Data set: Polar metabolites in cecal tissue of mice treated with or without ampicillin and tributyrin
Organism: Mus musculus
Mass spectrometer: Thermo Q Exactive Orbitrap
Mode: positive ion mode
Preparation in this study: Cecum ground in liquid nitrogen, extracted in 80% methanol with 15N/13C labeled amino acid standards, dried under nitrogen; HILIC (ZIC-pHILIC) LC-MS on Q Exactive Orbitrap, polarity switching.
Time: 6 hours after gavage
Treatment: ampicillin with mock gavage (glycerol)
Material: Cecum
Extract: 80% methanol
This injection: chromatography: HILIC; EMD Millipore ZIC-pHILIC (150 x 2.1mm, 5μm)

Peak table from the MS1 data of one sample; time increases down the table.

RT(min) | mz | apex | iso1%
10.88 | 240.109 | 1.3e5 | -
10.88 | 170.117 | 9.9e4 | -
10.88 | 146.027 | 9.5e4 | -
10.88 | 187.108 | 6.2e4 | -
10.88 | 216.171 | 5.3e4 | -
10.92 | 100.075 | 5.6e5 | -
10.92 | 114.091 | 5.2e5 | -
10.92 | 101.115 | 2.3e5 | -
10.92 | 159.113 | 1.7e5 | -
10.92 | 94.065 | 1.5e5 | -
10.92 | 145.097 | 9.7e4 | -
10.92 | 109.101 | 9.2e4 | -
10.92 | 128.107 | 7.7e4 | -
10.92 | 280.133 | 6.6e4 | -
10.92 | 445.165 | 2.0e5 | 18
10.92 | 526.207 | 1.3e5 | 22
10.95 | 131.081 | 6.3e5 | -
10.95 | 102.128 | 3.8e5 | -
10.95 | 312.111 | 1.4e5 | -
10.95 | 271.140 | 1.0e5 | -
10.95 | 461.139 | 1.5e5 | 18
10.98 | 77.091 | 6.1e5 | -
10.98 | 157.097 | 5.7e5 | -
10.98 | 202.180 | 2.5e5 | -
10.98 | 83.085 | 2.0e5 | -
11.14 | 160.034 | 3.2e5 | -
11.20 | 121.081 | 5.3e5 | -
11.24 | 231.170 | 2.6e5 | -
11.24 | 71.068 | 1.5e5 | -
11.24 | 461.139 | 1.1e5 | -
11.24 | 517.169 | 5.2e4 | 23
11.27 | 229.154 | 4.7e5 | -
11.27 | 167.093 | 4.7e5 | -
11.27 | 131.118 | 4.3e5 | -
11.27 | 194.117 | 2.7e5 | -
11.27 | 150.058 | 2.2e5 | -
11.27 | 228.098 | 2.1e5 | -
11.27 | 160.097 | 1.5e5 | -
11.27 | 145.133 | 1.3e5 | -
11.27 | 61.078 | 9.6e4 | -
11.30 | 123.055 | 5.6e5 | -
11.30 | 306.080 | 5.1e5 | -
11.30 | 194.084 | 5.1e5 | -
11.30 | 152.056 | 5.1e5 | -
11.30 | 158.092 | 3.8e5 | -
11.30 | 192.074 | 3.1e5 | -
11.30 | 130.086 | 2.8e5 | -
11.30 | 252.048 | 2.4e5 | -
11.30 | 213.123 | 2.4e5 | -
11.30 | 119.016 | 2.3e5 | -
11.30 | 190.144 | 2.2e5 | -
11.30 | 128.070 | 1.7e5 | -
11.30 | 99.091 | 1.5e5 | -
11.30 | 260.053 | 1.4e5 | -
11.30 | 101.115 | 1.3e5 | -
11.30 | 172.144 | 1.2e5 | -
11.30 | 171.090 | 1.1e5 | -
11.30 | 109.076 | 9.7e4 | -
11.30 | 180.123 | 8.8e4 | -
11.33 | 186.087 | 2.9e5 | -
11.33 | 73.076 | 2.8e5 | -
11.33 | 204.087 | 2.8e5 | -
11.33 | 116.107 | 2.8e5 | -
11.33 | 277.089 | 2.6e5 | -
11.33 | 312.111 | 2.4e5 | -
11.33 | 163.133 | 2.4e5 | -
11.33 | 293.063 | 1.7e5 | -
11.33 | 243.095 | 1.5e5 | -
11.33 | 117.102 | 1.5e5 | -
11.33 | 209.095 | 1.3e5 | -
11.33 | 127.086 | 1.3e5 | -
11.33 | 208.048 | 1.2e5 | -
11.33 | 84.081 | 1.1e5 | -
11.33 | 131.081 | 1.1e5 | -
11.33 | 244.190 | 1.1e5 | -
11.33 | 226.155 | 9.7e4 | -
11.33 | 204.123 | 9.6e4 | -
11.33 | 199.143 | 9.0e4 | -
11.33 | 97.076 | 7.0e4 | -
11.33 | 133.105 | 6.7e4 | -
11.33 | 98.071 | 6.3e4 | -
11.33 | 253.129 | 5.2e4 | -
11.33 | 156.077 | 4.9e4 | -
11.33 | 139.050 | 4.3e4 | -
11.34 | 488.177 | 8.6e4 | 18
11.36 | 61.040 | 4.7e5 | -
11.36 | 128.118 | 3.7e5 | -
11.36 | 88.087 | 3.5e5 | -
11.36 | 268.137 | 2.7e5 | -
11.36 | 95.060 | 1.5e5 | -
11.36 | 170.129 | 1.4e5 | -
11.36 | 235.080 | 1.3e5 | -
11.36 | 253.121 | 1.3e5 | -
11.36 | 223.155 | 1.0e5 | -
11.36 | 155.107 | 8.7e4 | -
11.36 | 305.134 | 5.8e4 | -
11.36 | 106.075 | 5.3e4 | -
11.36 | 87.055 | 5.2e4 | -
11.36 | 161.092 | 4.9e4 | -
11.40 | 198.087 | 5.7e5 | 10
11.40 | 167.093 | 5.4e5 | -
11.40 | 124.087 | 4.6e5 | -
11.40 | 130.159 | 3.2e5 | -
11.40 | 166.086 | 1.8e5 | -
11.40 | 315.158 | 1.3e5 | -
11.40 | 242.115 | 6.0e4 | -
11.40 | 90.976 | 5.3e4 | -
11.40 | 153.066 | 4.6e4 | -
11.43 | 219.097 | 5.6e5 | -
11.43 | 85.076 | 1.9e5 | -
11.43 | 73.065 | 1.6e5 | -
11.43 | 59.073 | 1.5e5 | -
11.43 | 120.065 | 1.5e5 | -
11.43 | 128.953 | 1.3e5 | -
11.43 | 191.164 | 1.1e5 | -
11.43 | 113.071 | 8.9e4 | -
11.43 | 188.128 | 8.3e4 | -
11.43 | 62.982 | 8.2e4 | -
11.43 | 176.128 | 8.1e4 | -
11.43 | 147.076 | 8.0e4 | -
11.43 | 158.154 | 7.0e4 | -
11.43 | 261.121 | 6.7e4 | -
11.43 | 301.179 | 6.3e4 | -
11.43 | 105.067 | 6.2e4 | -
11.43 | 96.044 | 5.9e4 | -
11.43 | 207.159 | 5.8e4 | -
11.43 | 141.102 | 4.9e4 | -
11.43 | 138.055 | 4.6e4 | -
11.46 | 187.108 | 6.2e5 | -
11.46 | 130.050 | 5.7e5 | -
11.46 | 115.086 | 1.0e5 | -
11.46 | 129.066 | 8.8e4 | -
11.46 | 188.103 | 6.5e4 | -
11.49 | 59.073 | 4.4e5 | -
11.49 | 102.102 | 3.9e5 | -
11.49 | 121.076 | 3.9e5 | -
11.49 | 103.086 | 3.0e5 | -
11.49 | 64.016 | 1.9e5 | -
11.49 | 125.071 | 1.7e5 | -
11.49 | 144.065 | 1.2e5 | -
11.49 | 136.087 | 1.1e5 | -
11.50 | 475.132 | 7.4e4 | 20
11.53 | 102.128 | 4.0e5 | -
11.53 | 212.139 | 2.1e5 | -
11.53 | 130.097 | 1.3e5 | -
11.53 | 102.055 | 1.1e5 | -
11.53 | 145.097 | 7.9e4 | -
11.56 | 148.043 | 3.0e5 | -
11.56 | 217.118 | 2.3e5 | -
11.56 | 254.161 | 2.0e5 | -
11.56 | 112.050 | 1.5e5 | -
11.56 | 178.107 | 1.5e5 | -
11.56 | 101.071 | 1.3e5 | -
11.56 | 111.055 | 1.3e5 | -
11.56 | 57.034 | 6.3e4 | -
11.59 | 102.091 | 4.4e5 | -
11.59 | 280.139 | 4.1e5 | -
11.59 | 103.039 | 3.2e5 | -
11.59 | 135.101 | 2.8e5 | -
11.59 | 202.228 | 1.7e5 | -
11.59 | 141.066 | 1.4e5 | -
11.59 | 55.054 | 1.2e5 | -
11.59 | 90.976 | 9.5e4 | -
11.62 | 83.060 | 3.4e5 | -
11.62 | 162.045 | 2.4e5 | -
11.62 | 60.057 | 2.2e5 | -
11.62 | 76.076 | 1.9e5 | -
11.62 | 162.180 | 1.9e5 | -
11.62 | 203.052 | 1.6e5 | -
11.62 | 85.028 | 1.4e5 | -
11.62 | 71.060 | 1.3e5 | -
11.65 | 58.064 | 3.5e5 | -
11.69 | 88.087 | 2.2e5 | -
11.69 | 147.114 | 7.4e4 | -
11.69 | 135.084 | 6.8e4 | -
11.72 | 89.071 | 2.7e5 | -
11.72 | 192.062 | 2.3e5 | -
11.72 | 125.986 | 1.4e5 | -
11.72 | 144.065 | 1.1e5 | -
11.72 | 171.096 | 1.1e5 | -
11.72 | 204.087 | 7.8e4 | -
11.75 | 167.013 | 4.8e5 | -
11.75 | 170.117 | 1.4e5 | -
11.75 | 162.076 | 1.3e5 | -
11.75 | 128.953 | 9.5e4 | -
11.75 | 262.128 | 8.3e4 | -
11.75 | 169.045 | 8.0e4 | -
11.75 | 152.070 | 7.9e4 | -
11.75 | 126.055 | 7.1e4 | -
11.75 | 218.989 | 6.7e4 | -
11.78 | 333.169 | 4.2e5 | -
11.78 | 144.102 | 2.8e5 | -
11.78 | 120.065 | 2.2e5 | -
11.78 | 110.008 | 1.0e5 | -
11.78 | 148.060 | 9.6e4 | -
11.78 | 267.108 | 9.4e4 | -
11.78 | 240.142 | 8.9e4 | -
11.78 | 142.086 | 7.4e4 | -
11.78 | 87.055 | 7.3e4 | -
11.78 | 204.123 | 7.1e4 | -
